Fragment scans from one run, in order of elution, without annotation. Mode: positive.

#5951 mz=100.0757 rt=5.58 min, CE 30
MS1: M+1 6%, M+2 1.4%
59.0604: 2
100.0756: 100

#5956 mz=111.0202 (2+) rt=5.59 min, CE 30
69.9936: 6
78.9989: 45
79.9967: 4
83.9967: 14
88.0042: 27
89.0017: 2
90.5069: 100
91.0089: 6
91.5046: 9
97.9996: 3
99.5122: 68
100.0142: 4
100.5099: 6
111.0201: 65
115.9640: 12
131.5334: 6
133.9745: 6
138.9800: 8

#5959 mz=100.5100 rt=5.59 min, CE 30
59.0604: 100
60.0444: 12

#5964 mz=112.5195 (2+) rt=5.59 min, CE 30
70.9914: 5
79.9966: 39
80.4975: 3
80.9955: 5
84.9944: 9
85.9933: 2
89.0019: 33
89.5031: 3
90.0006: 4
91.5046: 100
92.0059: 9
92.5034: 13
98.9973: 3
100.5099: 64
101.0111: 6
101.5086: 10
112.5189: 8
117.9595: 12
132.5311: 7
135.9701: 8
140.9755: 8

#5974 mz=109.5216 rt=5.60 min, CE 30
42.0338: 17
68.9934: 11
77.0010: 6
77.9987: 100
82.9965: 5
86.0063: 4
87.0040: 57
89.0082: 43
90.0085: 6
98.0136: 17

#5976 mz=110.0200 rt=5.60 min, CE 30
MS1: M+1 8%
42.0338: 19
68.9934: 7
69.9937: 4
77.9987: 55
78.9989: 29
82.9966: 3
83.9968: 3
87.0040: 33
88.0042: 48
89.0083: 23
90.0082: 7
97.0095: 3
98.0136: 9
99.0137: 4
110.0200: 100

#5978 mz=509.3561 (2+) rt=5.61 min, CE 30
109.1012: 8
111.2137: 2
123.1165: 4
133.0860: 25
135.1171: 4
137.1325: 3
147.8876: 3
155.0705: 8
177.1124: 7
220.9781: 3
226.9194: 3
226.9440: 5
265.2507: 3
309.2787: 100
310.2829: 18
463.2575: 3
474.1717: 3
818.7220: 3

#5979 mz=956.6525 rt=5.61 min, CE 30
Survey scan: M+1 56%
111.0441: 4
133.0858: 10
155.0701: 3
309.2785: 100
310.2817: 5

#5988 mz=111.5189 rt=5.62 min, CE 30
42.0338: 28
69.9937: 11
70.9917: 3
78.9989: 100
79.9967: 39
83.9967: 37
84.9944: 11
88.0042: 53
89.0019: 22
91.0088: 13
93.0019: 5
93.9997: 3
97.9998: 9
98.9974: 5
100.0139: 6
101.0103: 3

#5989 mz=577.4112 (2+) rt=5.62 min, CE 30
121.1013: 6
123.1171: 4
124.0065: 5
133.0859: 37
135.1168: 4
177.1118: 11
247.2413: 3
264.2689: 5
265.0454: 11
265.2532: 4
307.2639: 4
308.2666: 4
309.2789: 100
310.2827: 15
313.2735: 4
334.2412: 16
335.2441: 12
352.2523: 15
353.2552: 11
355.0707: 5
559.4568: 6
829.4427: 4

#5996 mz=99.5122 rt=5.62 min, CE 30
58.0290: 69
69.0335: 100
72.0442: 40
82.0647: 41
83.0134: 38

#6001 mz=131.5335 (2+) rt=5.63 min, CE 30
69.9935: 4
78.9989: 13
86.0964: 34
88.0042: 12
90.5069: 80
91.0089: 5
91.5046: 10
99.5121: 59
100.0140: 4
100.5098: 7
111.0201: 100
111.5218: 8
112.0178: 11
115.9640: 3
131.5334: 10
133.9747: 3
138.9800: 3

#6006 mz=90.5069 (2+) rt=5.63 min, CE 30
44.0495: 100
61.8251: 3
66.1789: 3
88.0041: 3
107.5777: 3
136.2179: 3
174.1962: 3

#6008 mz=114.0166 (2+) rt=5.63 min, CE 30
68.0495: 17
69.0697: 5
80.9954: 5
81.9952: 26
86.0598: 13
90.0008: 9
90.5023: 8
91.0005: 38
92.5034: 11
93.0048: 15
93.5032: 72
94.0041: 5
96.0442: 7
101.5085: 10
102.0101: 13
102.5085: 74
114.0165: 100
121.9563: 6
134.5298: 16
143.9739: 6
144.9721: 6
226.9343: 8

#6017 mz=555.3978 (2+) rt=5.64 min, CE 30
121.1011: 6
131.0700: 2
133.0860: 40
134.0891: 2
135.1170: 4
177.1120: 11
226.9446: 4
247.2434: 3
297.1687: 3
309.2788: 100
310.2819: 16
313.2746: 7
495.3309: 3
785.4182: 5

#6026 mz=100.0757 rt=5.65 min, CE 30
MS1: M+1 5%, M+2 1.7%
59.0604: 2
100.0756: 100

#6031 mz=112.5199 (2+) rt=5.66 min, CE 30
70.9913: 5
79.9967: 40
80.4974: 3
80.9954: 5
84.9945: 11
89.0019: 32
89.5030: 2
90.0007: 5
91.5046: 100
92.0058: 10
92.5033: 13
98.9978: 3
100.5099: 63
101.0110: 7
101.5086: 8
112.5191: 8
117.9596: 12
132.5311: 9
135.9700: 6
140.9754: 8
158.9857: 2

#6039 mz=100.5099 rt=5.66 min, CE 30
59.0604: 100
60.0444: 13

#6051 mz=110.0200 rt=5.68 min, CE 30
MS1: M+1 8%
42.0338: 24
68.9934: 13
69.9935: 5
77.9987: 74
78.9989: 39
82.9965: 8
83.9967: 8
87.0040: 39
88.0042: 45
89.0082: 27
90.0083: 10
97.0096: 3
98.0008: 2
98.0136: 9
99.0134: 4
110.0199: 100

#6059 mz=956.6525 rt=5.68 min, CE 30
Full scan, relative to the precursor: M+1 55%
111.0440: 4
133.0858: 9
155.0702: 3
309.2785: 100
310.2821: 3

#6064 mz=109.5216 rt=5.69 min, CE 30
42.0338: 17
68.9934: 11
77.0010: 5
77.9987: 100
82.9965: 7
86.0064: 5
87.0040: 59
89.0082: 36
90.0084: 6
98.0136: 15
99.0133: 2

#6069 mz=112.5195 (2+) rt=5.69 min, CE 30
70.9914: 6
79.9967: 48
80.4977: 4
80.9954: 7
84.9944: 12
89.0019: 35
90.0007: 6
91.5046: 100
92.0059: 11
92.5033: 15
93.9997: 3
98.9976: 2
100.5099: 66
101.0112: 7
101.5087: 8
112.5191: 13
117.9596: 11
132.5311: 7
135.9700: 10
140.9755: 9
141.9828: 2
158.9859: 2

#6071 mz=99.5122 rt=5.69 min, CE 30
58.0291: 66
69.0334: 100
71.0486: 44
82.0651: 60

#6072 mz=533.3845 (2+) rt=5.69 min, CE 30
111.1168: 3
121.1014: 2
131.0701: 3
133.0860: 40
134.0893: 2
135.1167: 3
149.1322: 2
177.1124: 13
195.0023: 3
265.2518: 2
309.2787: 100
310.2816: 18
741.3885: 4

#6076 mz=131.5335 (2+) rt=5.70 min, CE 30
69.9935: 4
78.9989: 14
86.0964: 38
88.0042: 12
90.5069: 88
91.0088: 5
91.5045: 10
99.5121: 63
100.0140: 4
100.5098: 7
111.0201: 100
111.5218: 9
112.0177: 11
115.9639: 4
131.5334: 10
133.9745: 3
138.9800: 4

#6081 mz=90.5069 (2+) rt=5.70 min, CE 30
44.0495: 100
45.0528: 3
50.2989: 2
78.0602: 2

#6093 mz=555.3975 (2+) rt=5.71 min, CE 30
133.0859: 35
135.1161: 2
177.1118: 13
309.2787: 100
310.2820: 15
313.2742: 8
785.4135: 3

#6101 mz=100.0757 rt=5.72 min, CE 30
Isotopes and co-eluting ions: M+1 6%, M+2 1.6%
59.0603: 3
100.0756: 100

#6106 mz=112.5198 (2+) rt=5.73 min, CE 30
70.9914: 5
79.9966: 44
80.4973: 2
80.9954: 7
84.9945: 10
89.0019: 34
89.5027: 2
90.0004: 4
91.5046: 100
92.0057: 11
92.5034: 14
98.9972: 3
100.5099: 68
101.0109: 9
101.5087: 9
112.5190: 11
117.9594: 14
132.5312: 10
135.9699: 8
140.9755: 9
141.9828: 2
158.9859: 2

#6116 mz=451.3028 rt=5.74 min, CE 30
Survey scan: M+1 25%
171.0628: 4
173.0784: 100
451.3031: 32

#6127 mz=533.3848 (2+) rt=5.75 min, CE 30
121.1008: 7
123.1169: 20
133.0860: 37
135.1168: 7
137.1324: 21
149.1328: 6
151.1481: 9
173.1320: 8
177.1120: 10
187.1482: 4
191.1434: 5
195.1384: 6
209.1539: 10
223.1696: 9
239.1494: 8
243.2111: 6
261.2216: 8
279.2319: 100
305.2474: 5
309.2789: 65
310.2824: 40
311.2848: 4

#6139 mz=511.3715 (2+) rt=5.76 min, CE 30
109.1015: 2
121.1008: 3
131.0705: 3
133.0858: 41
135.1169: 4
177.1119: 15
221.1378: 3
255.2108: 3
265.2538: 2
309.2787: 100
310.2820: 14
339.2898: 5

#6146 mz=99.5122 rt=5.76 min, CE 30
58.0289: 100
69.0335: 67
82.0652: 54

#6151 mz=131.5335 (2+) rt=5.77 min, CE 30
69.9936: 4
78.9989: 12
86.0964: 47
88.0042: 12
90.5069: 87
91.0087: 5
91.5046: 10
99.5122: 62
100.0141: 4
100.5098: 7
111.0201: 100
111.5218: 8
112.0178: 12
115.9640: 4
131.5334: 11
133.9745: 3
138.9800: 3

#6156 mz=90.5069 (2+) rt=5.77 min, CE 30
44.0495: 100
45.0530: 2
45.2129: 2
55.4968: 2
59.1951: 2
64.9835: 2
65.2546: 2
70.4364: 2
71.2602: 2
72.0807: 3

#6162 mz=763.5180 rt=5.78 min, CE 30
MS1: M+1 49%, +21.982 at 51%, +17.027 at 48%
87.0442: 2
89.0597: 4
101.0709: 100
133.0860: 2
184.0732: 15
185.0764: 3
309.2785: 13
311.2943: 2

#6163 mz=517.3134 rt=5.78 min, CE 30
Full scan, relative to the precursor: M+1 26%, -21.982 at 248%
89.0599: 2
95.0854: 1
133.0852: 1
279.2305: 1
309.2782: 2
310.2821: 1
517.3129: 100

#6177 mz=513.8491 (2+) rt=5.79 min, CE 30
109.1017: 5
121.1011: 5
133.0861: 11
135.1169: 5
177.1124: 5
226.9220: 4
255.2116: 6
256.2138: 13
274.2250: 7
309.2787: 96
310.2818: 15
341.3058: 4
613.3365: 4
701.3925: 100
702.3963: 28
745.4166: 54
746.4196: 14
789.5319: 7
833.5589: 8
877.5833: 5
1009.6686: 20
1010.6703: 11

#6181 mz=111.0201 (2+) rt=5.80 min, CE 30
69.9936: 5
78.9989: 40
79.9966: 4
83.9967: 12
88.0042: 26
90.5069: 100
91.0088: 6
91.5047: 10
97.9999: 3
99.5122: 60
100.0140: 3
100.5098: 6
111.0201: 67
115.9640: 13
131.5335: 7
133.9745: 6
138.9801: 8
139.9877: 2

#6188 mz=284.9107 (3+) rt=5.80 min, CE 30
109.1013: 4
116.0523: 5
116.9723: 13
121.0648: 5
130.1595: 6
133.0859: 4
139.9880: 11
161.0966: 6
202.8587: 5
215.8889: 33
220.8685: 12
226.9356: 10
233.8998: 46
238.8792: 10
239.1500: 6
243.8843: 100
256.9158: 29
261.8941: 41
277.2837: 4
284.9107: 54
325.9362: 4
371.7859: 3

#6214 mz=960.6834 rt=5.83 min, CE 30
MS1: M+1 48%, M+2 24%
133.0859: 14
177.1116: 2
309.2786: 100
310.2820: 4

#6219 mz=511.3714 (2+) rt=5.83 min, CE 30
109.1014: 4
111.1171: 2
121.1014: 5
131.0703: 4
133.0860: 43
135.1171: 4
149.1318: 3
175.0970: 2
177.1119: 14
257.2290: 2
265.2522: 3
309.2786: 100
310.2820: 15
339.2897: 7

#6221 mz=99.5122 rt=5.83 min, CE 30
69.0335: 100
83.0122: 47

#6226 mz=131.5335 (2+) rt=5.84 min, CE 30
69.9936: 4
78.9989: 14
83.9967: 3
86.0964: 50
88.0042: 13
90.5069: 92
91.0088: 7
91.5046: 11
99.5121: 60
100.0140: 3
100.5098: 7
111.0201: 100
111.5218: 8
112.0178: 12
115.9640: 4
131.5334: 10
133.9746: 3
138.9800: 4

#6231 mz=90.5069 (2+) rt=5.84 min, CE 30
44.0495: 100
45.0529: 3
81.2484: 2
96.7991: 2
140.6778: 2

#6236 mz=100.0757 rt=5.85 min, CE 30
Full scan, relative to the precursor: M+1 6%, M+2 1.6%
59.0604: 3
100.0756: 100

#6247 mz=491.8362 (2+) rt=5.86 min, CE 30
109.1013: 9
121.1016: 7
133.0860: 8
135.1168: 7
207.1019: 23
208.1049: 15
226.9385: 6
247.2438: 5
280.2346: 7
309.2790: 87
309.3241: 5
310.2820: 15
569.3195: 5
657.2262: 5
657.3675: 100
658.3704: 27
701.3912: 73
702.3947: 21
789.5331: 7
833.5658: 8
965.6368: 42
966.6418: 18

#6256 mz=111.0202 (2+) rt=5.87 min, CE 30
69.9936: 6
78.9989: 40
79.9966: 4
83.9968: 12
88.0042: 24
90.5069: 100
91.0089: 6
91.5046: 8
98.0000: 3
99.5121: 61
100.0141: 3
100.5099: 5
111.0201: 67
115.9640: 11
131.5334: 6
133.9746: 7
138.9800: 7

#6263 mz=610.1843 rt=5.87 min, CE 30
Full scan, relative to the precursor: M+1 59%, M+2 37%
73.0469: 34
91.0573: 7
114.0733: 13
149.0449: 16
204.1021: 18
221.0844: 32
239.0951: 18
266.9992: 13
281.0513: 17
282.2788: 6
285.0098: 34
299.0618: 19
308.0257: 6
355.0701: 100
400.9846: 14
415.0367: 10
418.9953: 7
440.2053: 9
441.2099: 13
496.2692: 15
497.2725: 32
592.5663: 13

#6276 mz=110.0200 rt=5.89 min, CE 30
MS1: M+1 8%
42.0338: 14
68.9934: 8
69.9936: 3
77.9987: 59
78.9989: 19
82.9964: 3
83.9967: 3
87.0040: 34
88.0042: 32
89.0082: 16
90.0082: 9
97.0095: 2
98.0136: 6
99.0135: 3
110.0199: 100

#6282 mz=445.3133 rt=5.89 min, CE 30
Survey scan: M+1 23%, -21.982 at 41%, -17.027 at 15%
226.9282: 1
445.3134: 100

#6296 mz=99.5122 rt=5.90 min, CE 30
58.0290: 63
69.0335: 100
72.0810: 37

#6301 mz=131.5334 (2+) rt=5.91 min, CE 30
69.9936: 3
78.9989: 12
86.0964: 51
88.0042: 13
90.5069: 78
91.0088: 5
91.5046: 10
99.5121: 58
100.0140: 4
100.5098: 7
111.0201: 100
111.5218: 9
112.0178: 12
115.9640: 3
131.5334: 12
133.9747: 2
138.9799: 4

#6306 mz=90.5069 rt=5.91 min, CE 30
44.0495: 100
45.0529: 4

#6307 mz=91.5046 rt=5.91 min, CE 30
42.0339: 100
44.0494: 99
49.8958: 55
51.9624: 50
55.9629: 65
60.9015: 54

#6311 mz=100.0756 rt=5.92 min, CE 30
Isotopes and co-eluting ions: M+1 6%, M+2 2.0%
59.0604: 3
100.0756: 100

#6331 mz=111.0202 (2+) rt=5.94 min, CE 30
69.9937: 7
78.9989: 41
79.9966: 4
83.9967: 12
88.0042: 29
89.0020: 4
90.5069: 100
91.0088: 7
91.5046: 9
97.9997: 4
99.5122: 64
100.0139: 4
100.5098: 6
111.0202: 79
115.9639: 11
131.5333: 7
133.9746: 6
138.9800: 8
139.9872: 2
156.9905: 2

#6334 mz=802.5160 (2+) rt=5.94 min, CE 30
155.0710: 9
177.1123: 43
184.0730: 94
239.1483: 10
243.1212: 9
261.2213: 12
264.2694: 8
282.2804: 18
283.1755: 10
300.2887: 12
305.2469: 81
306.2499: 10
307.2639: 16
311.2941: 10
337.2716: 11
338.2763: 8
339.2891: 13
341.3047: 11
604.5981: 9
622.6129: 100
640.6186: 13
802.5165: 72

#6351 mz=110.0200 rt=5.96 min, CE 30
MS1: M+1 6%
42.0338: 14
68.9934: 8
69.9936: 2
77.9987: 56
78.9989: 18
82.9965: 3
83.9967: 3
87.0039: 32
88.0042: 27
89.0082: 16
90.0082: 8
97.0097: 1
98.0137: 7
99.0133: 3
110.0199: 100

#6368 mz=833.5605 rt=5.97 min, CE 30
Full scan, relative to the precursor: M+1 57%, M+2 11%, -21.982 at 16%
89.0597: 1
133.0858: 1
184.0732: 2
282.2798: 1
652.6240: 1
653.6304: 1
833.5590: 100

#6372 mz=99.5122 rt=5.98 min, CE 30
58.0291: 100
58.9185: 43
69.0334: 93
72.0445: 46
82.0654: 42
83.0858: 54

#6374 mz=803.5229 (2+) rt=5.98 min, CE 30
151.1481: 6
155.0694: 9
175.0965: 10
177.1118: 45
184.0734: 64
221.1388: 8
282.2795: 10
283.1745: 8
287.1469: 6
300.2895: 13
305.2480: 35
306.2505: 9
307.2633: 100
308.2663: 16
309.2784: 11
311.2950: 8
339.2863: 6
371.2280: 6
622.6133: 44
623.6166: 27
641.6285: 6
803.5127: 37

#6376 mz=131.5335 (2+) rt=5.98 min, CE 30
69.9936: 3
78.9989: 10
86.0964: 48
88.0042: 11
90.5069: 70
91.0089: 4
91.5046: 8
99.5121: 53
100.0140: 4
100.5098: 6
111.0201: 100
111.5218: 9
112.0178: 12
115.9640: 3
131.5334: 12
133.9747: 2
138.9800: 3

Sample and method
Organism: Lacticaseibacillus casei
Acquired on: Thermo Orbitrap Exploris 120
Time: 2 hours
Medium: MRS
Treatment: hydrogen peroxide oxidative stress
Material: bacterial cells
Genotype: evolved strain
Dose: 1.5 mM
Method: positive ion mode, reversed phase
Project: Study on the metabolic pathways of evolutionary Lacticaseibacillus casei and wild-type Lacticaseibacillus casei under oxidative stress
